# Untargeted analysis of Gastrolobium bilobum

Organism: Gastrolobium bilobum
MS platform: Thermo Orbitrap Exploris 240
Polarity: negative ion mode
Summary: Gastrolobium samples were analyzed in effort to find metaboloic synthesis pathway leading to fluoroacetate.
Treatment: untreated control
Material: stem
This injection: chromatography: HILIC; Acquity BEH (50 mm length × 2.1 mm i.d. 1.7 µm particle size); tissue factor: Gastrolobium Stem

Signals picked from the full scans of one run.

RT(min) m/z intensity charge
2.44 236.7590 5.0e4 -
2.44 182.9993 1.4e5 -
2.44 264.8818 1.2e5 -
2.44 276.0338 8.2e4 -
2.44 242.8998 7.0e4 -
2.44 164.9286 4.6e4 -
2.45 138.8601 1.1e5 -
2.45 258.9159 1.5e5 -
2.45 196.8943 1.8e5 -
2.45 410.8124 6.5e4 -
2.45 259.0224 1.4e5 -
2.46 189.9315 1.4e5 -
2.46 294.8713 7.4e4 -
2.46 472.8336 4.8e4 -
2.46 182.9779 1.6e5 -
2.46 228.9791 9.0e4 -
2.46 404.8462 6.6e4 -
2.46 342.8246 6.2e4 -
2.47 68.9960 1.5e5 -
2.47 118.9925 2.2e5 -
2.47 386.8413 1.0e5 -
2.47 197.9632 6.6e4 -
2.47 401.0467 5.5e4 -
2.47 89.0244 6.0e5 -
2.47 326.9034 8.0e4 -
2.48 146.9660 2.1e5 -
2.48 91.0000 3.2e5 -
2.48 100.9046 6.9e4 -
2.48 320.8866 6.3e4 -
2.48 93.0079 4.4e5 -
2.48 372.8963 8.8e4 -
2.48 210.9500 6.1e4 -
2.48 310.8750 5.0e4 -
2.48 235.9261 2.3e5 -
2.48 182.8968 1.7e5 -
2.48 285.9085 8.6e4 -
2.48 229.0090 8.4e4 -
2.48 138.9069 7.5e4 -
2.48 188.8876 7.0e4 -
2.48 160.8420 6.6e4 -
2.48 184.8897 6.2e4 -
2.48 302.9135 6.1e4 -
2.49 170.8708 2.6e5 -
2.49 294.8801 2.4e5 1
2.49 172.8678 1.9e5 -
2.49 226.9660 1.8e5 -
2.49 187.8610 9.6e4 -
2.49 190.8884 7.2e4 -
2.49 340.9462 6.2e4 -
2.49 163.9288 5.1e4 -
2.49 153.9001 4.9e4 -
2.49 114.9897 4.8e4 -
2.49 128.8781 4.6e4 -
2.49 180.8996 5.2e5 -
2.49 336.8587 3.2e5 1
2.49 207.9186 3.1e5 -
2.49 197.8898 2.8e5 -
2.49 98.9068 2.3e5 -
2.49 136.9098 1.9e5 -
2.49 130.9837 1.4e5 -
2.49 321.8990 1.4e5 -
2.49 289.9490 1.2e5 -
2.49 418.8897 1.1e5 -
2.49 326.8302 1.1e5 -
2.49 199.8868 1.1e5 -
2.49 100.9049 9.9e4 -
2.49 354.8912 9.5e4 -
2.49 450.8392 8.6e4 -
2.49 142.8966 7.6e4 -
2.49 206.9726 6.7e4 -
2.49 126.8811 6.7e4 -
2.49 182.9778 1.3e5 -
2.49 224.9088 8.3e4 -
2.49 182.9732 5.5e4 -
2.49 108.9356 5.4e4 -
2.49 144.8944 4.8e4 -
2.49 234.7615 4.5e4 -
2.49 162.8391 7.5e4 -
2.49 162.8935 6.1e4 -
2.50 189.8581 6.7e4 -
2.50 262.9024 8.4e4 -
2.50 187.9417 4.3e5 -
2.50 314.8644 2.1e5 -
2.50 210.9403 1.1e5 -
2.50 196.8563 1.0e5 -
2.50 138.8601 9.4e4 -
2.50 176.9169 3.6e5 -
2.50 232.9319 3.2e5 1
2.50 216.9094 2.1e5 -
2.50 196.8848 2.0e5 -
2.50 237.8880 2.0e5 -
2.50 229.9370 1.7e5 -
2.50 198.9190 1.7e5 -
2.50 97.9595 1.6e5 -
2.50 98.9643 1.5e5 -
2.50 314.8763 1.3e5 -
2.50 254.8943 9.4e4 -
2.50 227.0542 9.2e4 -
2.50 198.9274 8.9e4 -
2.50 233.9298 8.5e4 -
2.50 164.9350 7.1e4 -
2.50 317.0102 5.8e4 -
2.51 289.0236 6.1e5 -
2.51 230.9816 3.5e5 -
2.51 346.8138 3.2e5 -
2.51 346.9785 2.9e5 -
2.51 344.9789 9.9e4 -
2.51 260.9498 8.0e4 -
2.51 212.8816 6.3e4 -
2.51 174.9375 5.0e5 -
2.51 191.0198 4.3e5 -
2.51 319.8280 1.6e5 -
2.51 200.9866 5.0e4 -
2.51 466.7633 4.6e4 -
2.51 320.8276 3.6e5 -
2.51 314.8291 2.4e5 -
2.51 318.8269 2.4e5 -
2.51 218.9653 2.3e5 -
2.51 317.8280 2.3e5 -
2.51 322.8298 1.3e5 -
2.51 68.9957 1.1e5 -
2.51 220.9623 7.7e4 -
2.51 242.8502 7.5e4 -
2.51 297.9849 6.1e4 -
2.51 310.8652 6.6e4 -
2.51 342.8147 5.5e4 -
2.52 214.8799 5.4e4 -
2.52 82.9719 5.3e4 -
2.52 79.0176 5.6e4 -
2.52 232.9224 4.8e4 -
2.52 189.8582 1.0e5 -
2.52 272.9590 6.9e4 -
2.53 161.8846 8.6e4 -
2.53 229.0083 7.3e4 -
2.53 234.7615 5.5e4 -
2.53 264.8723 7.6e4 -
2.53 182.9728 6.5e4 -
2.53 338.8595 5.2e4 -
2.53 192.0596 6.7e4 -
2.54 305.9102 4.7e4 -
2.54 182.9802 2.0e5 -
2.54 100.9049 7.3e4 -
2.54 280.8870 5.0e4 -
2.54 466.8167 5.1e4 -
2.54 226.9275 5.9e4 -
2.55 304.9087 2.1e5 -
2.55 182.9744 7.7e4 -
2.55 226.9661 6.7e4 -
2.55 164.9569 5.2e4 -
2.55 226.8011 5.1e4 -
2.55 196.8943 1.1e5 -
2.55 229.0089 9.2e4 -
2.55 202.0728 5.4e4 -
2.55 372.8966 4.6e4 -
2.56 102.9488 1.5e5 -
2.56 264.8818 8.4e4 -
2.56 404.8465 5.8e4 -
2.56 306.9068 4.8e4 -
2.56 80.0016 4.9e4 -
2.56 342.8253 4.5e4 -
2.56 337.8610 4.8e4 -
2.57 230.7663 5.0e4 -
2.57 228.9822 7.3e4 -
2.57 190.8884 7.7e4 -
2.57 340.8358 5.3e4 -
2.58 100.9050 8.6e4 -
2.58 159.8938 4.7e4 -
2.58 288.9365 8.8e4 -
2.58 161.0456 5.3e4 -
2.59 174.8650 7.5e4 -
2.59 182.9993 1.5e5 -
2.59 128.9596 5.1e4 -
2.59 98.9068 2.4e5 -
2.59 184.8899 4.7e4 -
2.59 229.0088 8.0e4 -
2.60 187.8888 5.1e4 -
2.60 96.0203 5.7e4 -
2.61 93.0079 5.3e5 -
2.61 182.9778 1.7e5 -
2.61 229.0085 7.7e4 -
2.61 227.0576 6.9e4 -
2.61 100.9049 1.1e5 -
2.61 102.9021 6.4e4 -
2.61 146.9613 1.6e5 -
2.61 66.0098 1.1e5 -
2.61 142.8966 1.1e5 -
2.62 326.8524 7.1e4 -
2.62 176.9603 6.2e4 -
2.62 227.0533 5.2e4 -
2.62 121.0394 4.8e4 -
2.62 100.9050 8.5e4 -
2.63 170.8708 4.0e5 -
2.63 162.8935 7.4e4 -
2.63 178.9043 5.8e4 -
2.63 182.9989 1.4e5 -
2.63 226.8012 5.0e4 -
2.63 320.8864 4.9e5 -
2.63 434.8712 1.2e5 -
2.63 192.9285 5.2e4 -
2.64 182.8967 2.3e5 -
